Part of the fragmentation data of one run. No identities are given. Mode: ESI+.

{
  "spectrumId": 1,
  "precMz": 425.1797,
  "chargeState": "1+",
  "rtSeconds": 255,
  "mz": [173.096, 213.127, 241.123, 255.138, 269.117, 283.133, 287.129, 301.144, 311.128, 315.122, 315.159, 329.138, 343.154, 347.149, 361.164, 375.144, 389.156, 407.170],
  "int": [57, 53, 59, 60, 65, 69, 55, 100, 51, 66, 66, 92, 74, 87, 76, 61, 54, 85]
}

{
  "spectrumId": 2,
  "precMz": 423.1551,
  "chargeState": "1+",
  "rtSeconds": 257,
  "mz": [109.065, 229.123, 257.118, 271.133, 299.128, 299.164, 313.143, 317.139, 327.122, 327.160, 345.133, 359.148, 359.186, 363.144, 377.157, 387.185, 405.147, 405.193],
  "int": [56, 55, 55, 69, 84, 64, 62, 64, 61, 78, 74, 76, 73, 62, 64, 68, 100, 55]
}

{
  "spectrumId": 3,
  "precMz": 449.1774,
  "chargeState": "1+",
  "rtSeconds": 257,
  "mz": [107.085, 173.096, 213.091, 237.128, 269.118, 279.138, 281.153, 297.149, 311.127, 311.164, 325.143, 339.159, 343.154, 371.149, 385.160, 385.207, 417.156, 431.163],
  "int": [46, 50, 52, 51, 51, 46, 48, 60, 48, 44, 68, 63, 50, 65, 55, 55, 46, 100]
}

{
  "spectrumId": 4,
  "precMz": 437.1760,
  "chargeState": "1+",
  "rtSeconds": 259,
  "mz": [119.085, 215.107, 253.123, 267.138, 271.133, 281.117, 285.148, 295.133, 299.128, 313.144, 327.160, 341.138, 345.134, 359.149, 373.163, 377.159, 391.175, 419.165],
  "int": [55, 55, 61, 54, 58, 54, 51, 55, 69, 80, 63, 79, 50, 79, 64, 48, 51, 100]
}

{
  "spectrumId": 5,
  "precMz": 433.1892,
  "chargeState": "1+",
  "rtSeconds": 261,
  "mz": [109.065, 173.096, 225.127, 239.107, 253.123, 295.134, 309.148, 313.143, 323.165, 327.159, 337.143, 351.158, 355.154, 369.171, 387.183, 397.160, 401.166, 415.174],
  "int": [63, 75, 53, 53, 54, 62, 62, 80, 63, 73, 67, 61, 88, 87, 80, 59, 61, 100]
}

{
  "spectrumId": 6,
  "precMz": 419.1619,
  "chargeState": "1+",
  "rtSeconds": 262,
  "mz": [157.101, 211.112, 225.128, 253.122, 267.138, 281.122, 281.151, 295.133, 313.144, 327.159, 341.138, 355.155, 355.190, 359.149, 373.162, 383.189, 401.154, 401.206],
  "int": [51, 45, 49, 56, 53, 45, 44, 45, 76, 60, 61, 62, 57, 52, 57, 48, 100, 66]
}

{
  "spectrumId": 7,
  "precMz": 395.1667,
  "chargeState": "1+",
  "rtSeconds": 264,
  "mz": [171.117, 211.113, 215.108, 229.122, 243.139, 253.122, 257.118, 271.133, 285.149, 289.143, 299.128, 317.139, 331.154, 335.149, 345.134, 359.149, 377.159, 395.169],
  "int": [36, 32, 29, 48, 37, 30, 37, 57, 39, 30, 41, 51, 53, 30, 29, 41, 53, 100]
}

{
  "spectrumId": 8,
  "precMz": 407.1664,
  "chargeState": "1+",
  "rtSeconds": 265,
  "mz": [157.101, 227.107, 241.123, 255.138, 269.118, 283.133, 297.148, 301.144, 311.128, 315.160, 329.139, 343.154, 343.191, 347.149, 361.165, 371.144, 389.155, 407.169],
  "int": [12, 15, 16, 17, 16, 18, 14, 16, 16, 16, 23, 23, 14, 13, 15, 14, 26, 100]
}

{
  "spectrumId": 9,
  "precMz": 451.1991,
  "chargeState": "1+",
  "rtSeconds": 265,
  "mz": [107.086, 109.065, 215.106, 253.123, 267.139, 281.154, 295.133, 299.164, 313.142, 327.159, 355.154, 359.149, 373.165, 387.182, 415.171, 419.175, 433.189, 451.203],
  "int": [31, 29, 28, 29, 29, 30, 28, 29, 34, 37, 50, 33, 42, 33, 28, 29, 41, 100]
}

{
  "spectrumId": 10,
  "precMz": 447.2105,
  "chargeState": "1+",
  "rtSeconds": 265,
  "mz": [83.049, 149.096, 159.080, 173.096, 215.106, 253.123, 281.153, 295.133, 323.164, 341.174, 351.159, 365.173, 369.170, 383.188, 411.180, 415.132, 429.197, 447.210],
  "int": [39, 35, 37, 39, 34, 42, 35, 37, 43, 41, 40, 35, 46, 44, 52, 49, 84, 100]
}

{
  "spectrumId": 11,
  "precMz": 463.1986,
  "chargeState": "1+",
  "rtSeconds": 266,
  "mz": [83.049, 109.065, 123.081, 145.101, 161.096, 187.112, 225.128, 267.138, 279.137, 297.149, 321.148, 339.159, 367.153, 385.165, 399.177, 427.174, 445.183, 463.199],
  "int": [15, 15, 14, 14, 14, 13, 14, 13, 13, 14, 14, 13, 19, 14, 18, 16, 21, 100]
}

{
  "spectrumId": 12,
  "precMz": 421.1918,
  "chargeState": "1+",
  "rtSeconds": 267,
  "mz": [109.065, 157.101, 173.096, 211.112, 255.138, 269.117, 269.153, 283.133, 297.149, 315.159, 325.143, 339.159, 343.154, 357.170, 361.166, 385.162, 403.175, 421.187],
  "int": [17, 16, 17, 18, 23, 16, 21, 18, 29, 21, 25, 18, 28, 25, 18, 24, 41, 100]
}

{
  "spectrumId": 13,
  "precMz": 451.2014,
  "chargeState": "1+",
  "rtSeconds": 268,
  "mz": [119.086, 173.096, 267.138, 285.148, 295.133, 299.128, 309.148, 313.144, 327.159, 341.138, 355.154, 373.164, 387.181, 401.157, 415.173, 419.178, 433.188, 451.202],
  "int": [28, 28, 29, 27, 28, 26, 29, 29, 36, 27, 40, 32, 33, 27, 39, 25, 39, 100]
}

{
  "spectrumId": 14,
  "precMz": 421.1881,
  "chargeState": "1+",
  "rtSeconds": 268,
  "mz": [157.101, 227.107, 251.144, 255.138, 269.153, 283.133, 297.148, 315.159, 325.144, 339.158, 343.154, 357.169, 371.149, 375.180, 385.164, 389.164, 403.175, 421.187],
  "int": [17, 17, 15, 20, 15, 22, 27, 22, 20, 15, 25, 28, 17, 22, 19, 18, 42, 100]
}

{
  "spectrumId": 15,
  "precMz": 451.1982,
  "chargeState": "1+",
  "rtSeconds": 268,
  "mz": [119.085, 201.092, 241.122, 253.123, 257.117, 267.137, 281.154, 295.133, 299.128, 309.148, 313.144, 327.159, 355.154, 369.170, 373.165, 415.170, 433.189, 451.201],
  "int": [22, 24, 23, 24, 23, 24, 27, 26, 26, 28, 22, 33, 38, 23, 30, 23, 36, 100]
}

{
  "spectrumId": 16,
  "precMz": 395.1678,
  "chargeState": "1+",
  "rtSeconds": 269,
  "mz": [185.132, 215.107, 229.122, 243.138, 257.117, 271.133, 285.148, 289.144, 299.128, 303.159, 317.138, 331.154, 335.149, 345.133, 349.165, 359.146, 377.159, 395.173],
  "int": [32, 36, 42, 37, 54, 51, 34, 36, 50, 31, 64, 48, 31, 36, 43, 38, 76, 100]
}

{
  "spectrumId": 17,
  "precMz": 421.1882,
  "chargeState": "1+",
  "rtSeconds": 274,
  "mz": [157.101, 209.132, 255.139, 269.153, 283.133, 297.148, 301.143, 311.165, 315.159, 325.144, 329.175, 343.154, 357.169, 371.148, 375.183, 385.161, 403.173, 421.186],
  "int": [15, 16, 16, 17, 21, 24, 15, 18, 17, 24, 15, 23, 23, 16, 15, 16, 30, 100]
}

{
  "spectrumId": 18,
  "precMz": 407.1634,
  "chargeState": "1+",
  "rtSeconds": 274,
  "mz": [241.123, 255.138, 269.117, 283.133, 287.128, 301.143, 311.127, 329.138, 329.176, 343.154, 343.188, 347.149, 357.133, 361.164, 375.144, 389.152, 389.205, 407.168],
  "int": [15, 16, 17, 18, 12, 17, 13, 19, 12, 15, 12, 12, 12, 15, 12, 24, 17, 100]
}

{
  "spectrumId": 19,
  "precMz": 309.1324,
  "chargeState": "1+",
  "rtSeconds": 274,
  "mz": [119.086, 123.081, 133.101, 159.117, 161.096, 171.116, 175.112, 189.091, 203.107, 231.101, 231.138, 245.117, 245.154, 263.165, 273.149, 291.123, 291.159, 309.131],
  "int": [12, 11, 12, 16, 11, 12, 12, 11, 15, 16, 15, 11, 19, 15, 13, 13, 23, 100]
}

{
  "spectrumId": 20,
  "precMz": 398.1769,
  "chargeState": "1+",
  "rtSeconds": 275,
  "mz": [257.118, 275.128, 285.148, 303.123, 303.159, 317.138, 317.175, 321.133, 321.170, 335.149, 335.186, 345.170, 349.128, 349.165, 363.143, 363.181, 381.154, 381.192],
  "int": [33, 34, 35, 59, 49, 32, 59, 34, 37, 62, 35, 58, 39, 35, 72, 100, 66, 53]
}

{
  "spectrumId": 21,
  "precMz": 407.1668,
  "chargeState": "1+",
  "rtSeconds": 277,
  "mz": [227.107, 241.122, 255.137, 269.152, 283.133, 287.128, 301.144, 311.128, 311.164, 329.138, 329.176, 343.154, 343.191, 361.164, 375.143, 389.154, 389.204, 407.168],
  "int": [11, 13, 13, 12, 13, 14, 13, 15, 14, 17, 12, 15, 12, 14, 13, 24, 14, 100]
}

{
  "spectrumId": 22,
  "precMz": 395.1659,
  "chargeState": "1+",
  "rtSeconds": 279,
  "mz": [171.117, 173.096, 185.133, 211.112, 229.122, 243.138, 253.123, 257.117, 257.154, 271.133, 285.149, 289.143, 299.128, 299.164, 317.138, 331.154, 349.164, 377.158],
  "int": [56, 52, 50, 49, 80, 52, 50, 75, 58, 89, 53, 61, 62, 52, 100, 69, 66, 90]
}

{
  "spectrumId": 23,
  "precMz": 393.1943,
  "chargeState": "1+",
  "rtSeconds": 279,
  "mz": [157.102, 213.127, 227.107, 241.122, 255.139, 269.154, 283.170, 287.129, 287.164, 297.149, 301.143, 315.159, 329.175, 333.167, 347.186, 357.170, 375.181, 393.192],
  "int": [44, 48, 49, 49, 50, 77, 44, 51, 59, 70, 47, 80, 60, 45, 47, 70, 100, 79]
}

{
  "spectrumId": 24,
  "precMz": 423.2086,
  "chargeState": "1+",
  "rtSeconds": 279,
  "mz": [109.065, 119.085, 171.117, 173.096, 199.112, 225.127, 257.118, 281.152, 299.162, 327.157, 331.151, 341.172, 345.131, 345.167, 359.183, 373.167, 387.182, 405.194],
  "int": [76, 74, 71, 76, 76, 81, 86, 71, 84, 91, 72, 71, 75, 100, 93, 80, 90, 92]
}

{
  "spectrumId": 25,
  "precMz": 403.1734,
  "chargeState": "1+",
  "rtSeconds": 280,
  "mz": [145.101, 173.096, 223.148, 237.128, 241.122, 255.139, 279.138, 297.149, 311.164, 325.143, 339.164, 339.197, 343.154, 357.168, 357.207, 385.162, 385.211, 403.174],
  "int": [7, 7, 7, 8, 8, 10, 7, 10, 7, 11, 9, 9, 8, 9, 7, 17, 9, 100]
}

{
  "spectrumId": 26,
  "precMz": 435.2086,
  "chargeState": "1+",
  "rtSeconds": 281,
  "mz": [109.065, 183.117, 185.133, 241.123, 251.143, 269.155, 283.133, 297.148, 311.164, 339.159, 343.153, 353.175, 357.171, 371.185, 385.164, 399.181, 417.196, 435.208],
  "int": [27, 24, 26, 30, 24, 26, 26, 30, 31, 34, 26, 25, 40, 45, 25, 24, 50, 100]
}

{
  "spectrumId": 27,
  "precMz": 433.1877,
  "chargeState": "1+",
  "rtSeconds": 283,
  "mz": [109.065, 119.086, 123.081, 267.139, 295.133, 295.170, 309.149, 313.143, 327.160, 341.176, 355.154, 369.169, 387.174, 387.219, 401.159, 415.169, 415.215, 433.190],
  "int": [7, 9, 7, 8, 8, 8, 8, 7, 8, 8, 9, 7, 8, 7, 11, 16, 7, 100]
}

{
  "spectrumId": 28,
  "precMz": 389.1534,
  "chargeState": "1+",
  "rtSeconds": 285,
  "mz": [119.086, 211.112, 237.128, 241.122, 255.139, 283.135, 283.164, 297.149, 311.128, 311.165, 325.180, 329.138, 343.153, 343.191, 353.175, 371.145, 371.187, 389.158],
  "int": [7, 7, 9, 9, 8, 9, 9, 9, 9, 9, 12, 7, 7, 11, 8, 14, 17, 100]
}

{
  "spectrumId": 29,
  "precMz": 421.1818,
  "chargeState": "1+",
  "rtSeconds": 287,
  "mz": [157.101, 199.113, 209.133, 255.139, 269.154, 283.133, 297.149, 311.128, 311.165, 325.143, 343.154, 357.169, 361.166, 375.178, 385.207, 389.156, 403.171, 421.184],
  "int": [14, 12, 12, 15, 12, 17, 18, 12, 11, 17, 16, 20, 11, 14, 15, 13, 26, 100]
}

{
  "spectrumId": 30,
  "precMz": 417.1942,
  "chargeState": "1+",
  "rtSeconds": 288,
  "mz": [107.086, 109.065, 157.101, 173.097, 183.117, 185.096, 211.112, 223.112, 293.152, 297.149, 311.164, 325.143, 339.158, 353.174, 371.186, 385.163, 399.180, 417.191],
  "int": [11, 11, 8, 8, 10, 9, 10, 8, 11, 10, 9, 9, 11, 9, 12, 10, 20, 100]
}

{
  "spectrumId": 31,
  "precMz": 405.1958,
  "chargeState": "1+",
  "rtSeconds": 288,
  "mz": [183.117, 225.129, 253.124, 267.138, 281.154, 285.148, 299.128, 299.165, 309.149, 313.143, 327.160, 341.175, 345.170, 359.148, 359.186, 369.167, 387.180, 405.191],
  "int": [16, 14, 14, 17, 23, 21, 16, 21, 16, 14, 23, 18, 14, 14, 24, 19, 39, 100]
}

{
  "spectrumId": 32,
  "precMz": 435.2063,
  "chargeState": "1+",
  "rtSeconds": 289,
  "mz": [107.086, 109.065, 135.081, 157.101, 173.096, 223.148, 269.154, 297.149, 311.165, 329.176, 339.162, 353.173, 357.170, 371.186, 385.164, 389.198, 417.191, 435.205],
  "int": [15, 21, 15, 15, 16, 16, 15, 15, 26, 16, 18, 15, 25, 28, 17, 18, 30, 100]
}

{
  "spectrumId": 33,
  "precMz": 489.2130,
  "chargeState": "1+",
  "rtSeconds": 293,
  "mz": [105.070, 107.086, 109.065, 119.086, 143.086, 157.101, 159.081, 159.117, 163.076, 175.113, 181.101, 189.092, 213.127, 215.107, 217.087, 225.129, 471.202, 489.212],
  "int": [8, 11, 9, 11, 8, 10, 8, 9, 9, 9, 7, 8, 7, 8, 7, 7, 13, 100]
}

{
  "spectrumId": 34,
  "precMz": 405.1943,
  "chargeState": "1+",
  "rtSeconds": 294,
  "mz": [161.096, 239.107, 239.143, 253.122, 267.138, 281.154, 285.149, 299.165, 309.149, 327.159, 341.175, 345.170, 355.157, 359.186, 369.170, 373.167, 387.179, 405.190],
  "int": [13, 14, 15, 13, 17, 17, 13, 19, 21, 26, 20, 19, 13, 15, 15, 14, 32, 100]
}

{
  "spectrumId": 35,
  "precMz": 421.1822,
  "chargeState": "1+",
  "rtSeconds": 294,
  "mz": [107.085, 173.096, 241.123, 255.139, 269.154, 283.133, 297.149, 301.144, 325.144, 329.138, 329.175, 343.154, 357.170, 375.182, 385.160, 389.162, 403.167, 403.220],
  "int": [81, 87, 87, 85, 71, 98, 85, 77, 100, 67, 73, 92, 80, 76, 69, 68, 98, 82]
}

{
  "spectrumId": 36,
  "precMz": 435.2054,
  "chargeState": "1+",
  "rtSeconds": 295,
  "mz": [119.086, 161.096, 173.096, 255.139, 269.154, 283.133, 283.170, 297.149, 311.164, 325.144, 339.159, 357.170, 371.186, 385.163, 389.194, 403.176, 417.191, 435.205],
  "int": [18, 17, 18, 17, 16, 16, 18, 22, 22, 17, 23, 28, 23, 19, 16, 19, 31, 100]
}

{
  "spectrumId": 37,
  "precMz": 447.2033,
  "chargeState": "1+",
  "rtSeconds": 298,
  "mz": [81.070, 107.086, 109.065, 119.086, 121.101, 123.080, 157.102, 171.117, 229.123, 309.148, 341.174, 351.158, 369.170, 383.185, 397.164, 401.194, 429.184, 429.235],
  "int": [69, 79, 74, 66, 58, 59, 64, 63, 64, 69, 59, 69, 70, 59, 57, 63, 100, 60]
}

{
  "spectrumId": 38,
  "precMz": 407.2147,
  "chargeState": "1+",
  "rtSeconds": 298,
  "mz": [119.085, 211.112, 229.123, 241.123, 255.138, 269.154, 283.133, 283.168, 287.128, 297.149, 311.163, 315.159, 329.138, 329.175, 343.190, 347.147, 389.153, 389.201],
  "int": [62, 63, 60, 68, 75, 67, 64, 60, 66, 61, 76, 59, 86, 71, 76, 64, 81, 100]
}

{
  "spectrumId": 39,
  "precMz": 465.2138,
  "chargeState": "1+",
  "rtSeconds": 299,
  "mz": [107.086, 109.065, 119.086, 121.101, 133.101, 157.101, 159.117, 171.117, 187.112, 239.107, 267.138, 281.153, 313.144, 327.159, 341.174, 355.153, 369.169, 465.215],
  "int": [24, 20, 20, 29, 23, 27, 28, 23, 21, 21, 20, 20, 23, 29, 25, 23, 29, 100]
}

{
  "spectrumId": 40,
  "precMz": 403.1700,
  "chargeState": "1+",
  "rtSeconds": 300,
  "mz": [109.065, 171.117, 195.117, 197.133, 255.138, 265.121, 279.138, 297.148, 297.184, 325.180, 339.158, 339.196, 357.175, 357.202, 371.149, 385.161, 385.205, 403.174],
  "int": [6, 6, 6, 6, 6, 6, 8, 6, 6, 7, 6, 6, 8, 7, 6, 8, 10, 100]
}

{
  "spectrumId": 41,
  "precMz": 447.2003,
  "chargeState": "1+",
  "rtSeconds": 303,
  "mz": [95.086, 105.070, 107.085, 109.065, 119.085, 123.081, 133.101, 135.080, 157.101, 281.154, 323.164, 341.175, 351.159, 369.169, 369.207, 411.180, 415.177, 429.189],
  "int": [76, 76, 78, 73, 100, 65, 74, 90, 86, 65, 74, 63, 77, 78, 64, 66, 83, 83]
}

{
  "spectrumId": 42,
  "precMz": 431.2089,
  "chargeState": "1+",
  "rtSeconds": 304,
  "mz": [95.085, 107.085, 119.085, 123.081, 133.101, 145.101, 157.101, 159.117, 171.117, 197.133, 225.128, 251.143, 293.153, 353.174, 367.190, 385.201, 413.197, 431.210],
  "int": [15, 21, 29, 15, 17, 13, 14, 16, 16, 15, 16, 13, 16, 14, 15, 15, 24, 100]
}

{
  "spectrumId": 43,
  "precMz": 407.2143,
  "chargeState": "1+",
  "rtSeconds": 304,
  "mz": [121.101, 157.101, 171.116, 227.143, 269.152, 283.168, 301.142, 311.162, 315.158, 329.136, 329.173, 343.191, 347.182, 357.168, 371.183, 375.139, 389.149, 389.199],
  "int": [50, 51, 50, 54, 51, 67, 58, 53, 53, 60, 100, 58, 53, 66, 70, 61, 55, 97]
}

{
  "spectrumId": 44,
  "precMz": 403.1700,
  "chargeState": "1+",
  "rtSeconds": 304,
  "mz": [119.085, 157.101, 199.112, 213.127, 241.122, 253.123, 267.139, 281.153, 285.148, 299.165, 327.159, 341.176, 345.170, 355.155, 359.185, 373.166, 387.177, 387.227],
  "int": [49, 44, 37, 40, 46, 44, 50, 70, 46, 40, 84, 69, 39, 44, 52, 56, 100, 45]
}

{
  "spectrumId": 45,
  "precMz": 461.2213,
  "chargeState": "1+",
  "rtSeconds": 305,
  "mz": [93.070, 107.086, 109.065, 121.101, 143.086, 145.101, 147.117, 173.097, 185.096, 323.165, 337.180, 365.174, 369.170, 369.207, 383.186, 425.197, 443.206, 461.222],
  "int": [17, 16, 20, 21, 15, 17, 18, 17, 15, 15, 16, 17, 15, 15, 22, 16, 32, 100]
}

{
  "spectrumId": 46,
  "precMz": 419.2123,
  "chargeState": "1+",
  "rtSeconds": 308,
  "mz": [109.065, 119.086, 157.101, 173.096, 225.127, 229.123, 239.143, 267.138, 285.149, 295.169, 313.180, 323.164, 341.175, 355.191, 369.170, 373.201, 401.197, 419.209],
  "int": [19, 23, 19, 19, 20, 19, 19, 25, 18, 26, 24, 19, 29, 28, 18, 19, 38, 100]
}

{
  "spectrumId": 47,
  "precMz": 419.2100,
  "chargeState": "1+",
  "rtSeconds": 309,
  "mz": [107.086, 109.065, 145.101, 157.101, 171.117, 225.127, 267.138, 295.169, 313.180, 323.164, 327.159, 341.176, 355.190, 359.186, 369.170, 373.203, 401.198, 419.209],
  "int": [24, 25, 23, 25, 24, 24, 24, 28, 28, 36, 26, 33, 29, 25, 25, 26, 46, 100]
}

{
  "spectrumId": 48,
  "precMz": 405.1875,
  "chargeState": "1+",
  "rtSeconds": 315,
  "mz": [107.086, 123.081, 157.101, 171.117, 197.132, 225.127, 267.139, 281.154, 285.149, 299.165, 327.160, 345.170, 355.155, 359.186, 373.164, 387.177, 387.224, 405.190],
  "int": [13, 11, 12, 12, 11, 12, 16, 15, 11, 12, 22, 15, 14, 15, 16, 19, 14, 100]
}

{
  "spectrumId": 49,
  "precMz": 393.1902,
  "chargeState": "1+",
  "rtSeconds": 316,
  "mz": [171.116, 173.096, 187.112, 199.112, 227.143, 255.138, 269.154, 273.149, 287.164, 297.149, 301.144, 315.159, 329.175, 333.170, 343.155, 361.164, 375.180, 393.196],
  "int": [28, 29, 34, 31, 34, 40, 38, 39, 34, 34, 34, 59, 37, 33, 38, 37, 46, 100]
}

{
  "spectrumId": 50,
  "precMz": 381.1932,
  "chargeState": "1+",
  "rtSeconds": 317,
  "mz": [95.086, 119.086, 159.117, 183.117, 187.112, 201.091, 215.108, 217.122, 243.138, 257.153, 261.148, 271.133, 285.148, 303.160, 331.154, 335.186, 363.181, 381.188],
  "int": [18, 17, 19, 16, 17, 17, 16, 17, 28, 20, 19, 22, 24, 23, 19, 16, 21, 100]
}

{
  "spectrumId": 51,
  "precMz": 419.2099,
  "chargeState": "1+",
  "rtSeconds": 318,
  "mz": [93.070, 107.086, 119.086, 121.101, 157.102, 199.112, 225.127, 267.138, 295.169, 313.181, 327.158, 341.175, 355.191, 359.185, 369.170, 387.183, 401.196, 419.206],
  "int": [11, 11, 14, 11, 10, 12, 12, 10, 13, 12, 11, 19, 15, 11, 11, 12, 21, 100]
}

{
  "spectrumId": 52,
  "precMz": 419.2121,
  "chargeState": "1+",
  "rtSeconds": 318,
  "mz": [93.070, 95.085, 107.086, 109.101, 121.101, 133.101, 281.153, 295.169, 313.181, 323.165, 341.175, 355.191, 359.186, 369.170, 373.200, 387.181, 401.195, 419.206],
  "int": [12, 13, 11, 13, 11, 12, 14, 12, 13, 16, 19, 16, 13, 11, 11, 14, 25, 100]
}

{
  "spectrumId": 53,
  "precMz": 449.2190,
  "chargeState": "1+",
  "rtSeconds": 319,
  "mz": [95.086, 107.086, 109.065, 119.086, 121.101, 123.080, 133.101, 135.080, 161.096, 171.117, 255.139, 279.138, 293.154, 311.165, 325.180, 353.174, 371.186, 449.221],
  "int": [24, 23, 21, 25, 21, 22, 23, 23, 29, 21, 20, 21, 22, 22, 23, 25, 21, 100]
}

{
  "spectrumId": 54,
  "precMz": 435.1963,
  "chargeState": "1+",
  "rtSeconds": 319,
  "mz": [81.070, 107.085, 109.101, 121.101, 133.101, 145.101, 159.117, 171.117, 255.138, 283.132, 297.149, 311.164, 329.175, 339.195, 357.168, 357.207, 403.171, 417.182],
  "int": [64, 72, 66, 79, 74, 70, 60, 66, 63, 59, 100, 66, 65, 61, 80, 61, 79, 98]
}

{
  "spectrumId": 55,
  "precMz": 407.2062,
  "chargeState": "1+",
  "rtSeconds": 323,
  "mz": [107.086, 119.086, 159.117, 171.117, 199.112, 209.133, 213.128, 241.123, 255.138, 269.153, 283.169, 311.164, 315.159, 329.175, 347.187, 357.170, 375.181, 389.196],
  "int": [62, 68, 60, 68, 59, 58, 61, 69, 70, 59, 57, 89, 59, 100, 63, 90, 75, 91]
}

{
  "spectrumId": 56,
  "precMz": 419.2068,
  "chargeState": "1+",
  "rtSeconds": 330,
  "mz": [93.070, 95.086, 107.086, 109.065, 109.101, 119.086, 121.101, 133.101, 161.096, 173.096, 267.139, 281.154, 313.180, 323.164, 341.174, 373.200, 401.193, 419.210],
  "int": [11, 12, 12, 11, 12, 13, 12, 12, 11, 12, 14, 11, 12, 11, 17, 12, 16, 100]
}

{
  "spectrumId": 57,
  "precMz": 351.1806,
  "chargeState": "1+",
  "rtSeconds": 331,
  "mz": [95.086, 107.086, 109.101, 119.085, 121.101, 133.101, 145.101, 171.117, 173.096, 185.131, 231.137, 245.153, 255.138, 259.132, 273.149, 301.143, 333.171, 351.177],
  "int": [30, 34, 32, 33, 30, 34, 33, 48, 31, 33, 41, 31, 38, 36, 58, 31, 38, 100]
}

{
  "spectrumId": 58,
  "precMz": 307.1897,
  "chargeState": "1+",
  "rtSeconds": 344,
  "mz": [95.086, 115.039, 119.085, 121.101, 133.101, 145.101, 159.117, 173.096, 187.112, 187.149, 191.107, 219.101, 229.159, 247.169, 261.149, 275.164, 289.180, 307.189],
  "int": [20, 29, 13, 14, 16, 15, 15, 16, 12, 16, 35, 27, 18, 58, 19, 42, 18, 100]
}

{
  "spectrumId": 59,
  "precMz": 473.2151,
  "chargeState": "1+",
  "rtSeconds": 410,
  "mz": [122.963, 142.938, 162.187, 202.887, 353.264, 381.702, 387.718, 393.258, 416.478, 435.308, 437.324, 465.778, 473.215],
  "int": [1, 8, 1, 1, 6, 1, 1, 3, 1, 1, 4, 1, 100]
}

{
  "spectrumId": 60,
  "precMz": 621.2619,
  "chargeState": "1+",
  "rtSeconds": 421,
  "mz": [327.251, 353.266, 355.246, 493.350, 621.268],
  "int": [20, 11, 21, 100, 10]
}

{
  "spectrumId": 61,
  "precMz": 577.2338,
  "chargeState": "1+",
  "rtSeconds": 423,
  "mz": [283.224, 311.220, 449.324, 577.237],
  "int": [11, 11, 100, 16]
}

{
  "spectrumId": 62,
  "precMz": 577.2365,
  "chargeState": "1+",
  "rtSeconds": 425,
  "mz": [283.224, 309.240, 311.219, 449.324, 577.236],
  "int": [10, 5, 9, 100, 14]
}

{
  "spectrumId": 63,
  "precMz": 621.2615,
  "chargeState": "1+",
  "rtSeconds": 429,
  "mz": [327.250, 355.246, 493.350, 621.263],
  "int": [22, 5, 100, 24]
}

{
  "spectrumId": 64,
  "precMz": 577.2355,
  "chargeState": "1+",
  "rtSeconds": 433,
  "mz": [85.065, 283.224, 311.219, 447.308, 449.324, 577.237],
  "int": [5, 9, 4, 5, 100, 23]
}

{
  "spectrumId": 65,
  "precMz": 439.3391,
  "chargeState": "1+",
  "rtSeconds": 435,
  "mz": [357.147, 371.163, 439.340],
  "int": [100, 25, 96]
}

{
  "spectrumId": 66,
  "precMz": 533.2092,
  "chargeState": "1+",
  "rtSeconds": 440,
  "mz": [85.065, 405.297, 533.209],
  "int": [14, 100, 31]
}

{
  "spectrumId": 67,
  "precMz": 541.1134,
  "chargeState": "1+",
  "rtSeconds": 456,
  "mz": [91.057, 149.045, 151.097, 167.055, 168.055, 169.052, 219.174, 220.178, 299.061, 300.062, 301.059, 302.060, 303.057, 304.058, 347.974, 348.972, 420.033, 541.121],
  "int": [3, 1, 1, 3, 2, 3, 23, 12, 1, 3, 8, 10, 6, 3, 2, 1, 2, 100]
}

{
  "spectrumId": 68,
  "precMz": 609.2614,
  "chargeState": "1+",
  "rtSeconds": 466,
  "mz": [283.224, 481.350, 609.261],
  "int": [12, 100, 18]
}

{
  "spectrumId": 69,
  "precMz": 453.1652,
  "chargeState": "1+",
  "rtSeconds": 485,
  "mz": [90.977, 371.163, 385.178],
  "int": [12, 37, 100]
}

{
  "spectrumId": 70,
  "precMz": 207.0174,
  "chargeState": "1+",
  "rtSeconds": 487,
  "mz": [115.964, 116.972, 133.975, 156.991, 165.991, 184.002],
  "int": [100, 7, 38, 9, 8, 14]
}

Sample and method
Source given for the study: environmental samples
MS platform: Q Exactive
This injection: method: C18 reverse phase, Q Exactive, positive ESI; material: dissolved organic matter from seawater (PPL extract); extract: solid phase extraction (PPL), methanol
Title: Lab ETNP 2017 and 2018
